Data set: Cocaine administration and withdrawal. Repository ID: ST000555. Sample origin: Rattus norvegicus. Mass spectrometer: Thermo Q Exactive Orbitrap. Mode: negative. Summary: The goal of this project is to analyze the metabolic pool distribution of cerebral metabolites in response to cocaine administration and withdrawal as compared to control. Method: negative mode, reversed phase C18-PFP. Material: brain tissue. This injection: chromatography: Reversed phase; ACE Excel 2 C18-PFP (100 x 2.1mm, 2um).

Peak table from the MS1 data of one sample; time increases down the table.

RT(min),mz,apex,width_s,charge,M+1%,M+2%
0.81,239.2,1.4e4,2,-,-,-
0.81,441.1,1.4e4,2,-,-,-
0.81,351.1,1.4e4,2,-,-,-
0.81,305.1,1.0e4,3,-,-,-
0.81,532.0,9.8e3,2,1,29,-
0.81,529.1,9.8e3,2,1,52,-
0.81,471.0,8.8e3,2,-,-,-
0.81,366.1,8.4e3,5,-,-,-
0.81,373.2,7.7e3,3,-,-,-
0.81,296.2,7.4e3,3,-,-,-
0.81,267.2,7.2e3,3,1,29,-
0.81,469.2,6.4e3,4,-,-,-
0.81,531.2,6.3e3,3,-,-,-
0.81,240.1,6.1e3,2,-,-,-
0.82,426.4,2.1e4,2,-,-,-
0.82,217.1,1.5e4,2,1,24,-
0.82,464.2,6.1e3,4,-,-,-
0.82,780.1,5.7e3,3,-,-,-
0.82,658.1,1.9e4,7,-,-,-
0.82,335.1,1.8e4,4,1,24,-
0.83,130.0,6.6e3,2,-,-,-
0.84,425.0,2.3e4,6,-,-,-
0.84,256.2,2.0e4,3,1,17,-
0.84,771.1,1.8e4,3,1,25,-
0.84,601.2,1.7e4,6,1,28,11
0.84,760.3,6.0e3,3,1,36,-
0.84,839.2,5.8e3,2,-,-,-
0.84,424.3,5.8e3,7,-,-,-
0.85,383.2,1.9e4,3,-,-,-
0.85,845.0,1.2e4,4,-,-,-
0.85,201.1,8.7e3,3,-,-,-
0.85,705.1,7.8e3,2,-,-,-
0.85,385.3,6.0e3,3,-,-,-
0.85,181.1,5.9e3,5,-,-,-
0.85,892.9,2.3e4,2,1,41,10
0.86,539.2,5.7e3,2,-,-,-
0.87,700.2,1.2e4,2,1,61,-
0.87,620.1,1.0e4,3,1,42,6
0.87,194.1,7.7e3,6,-,-,-
0.87,321.1,7.2e3,2,-,-,-
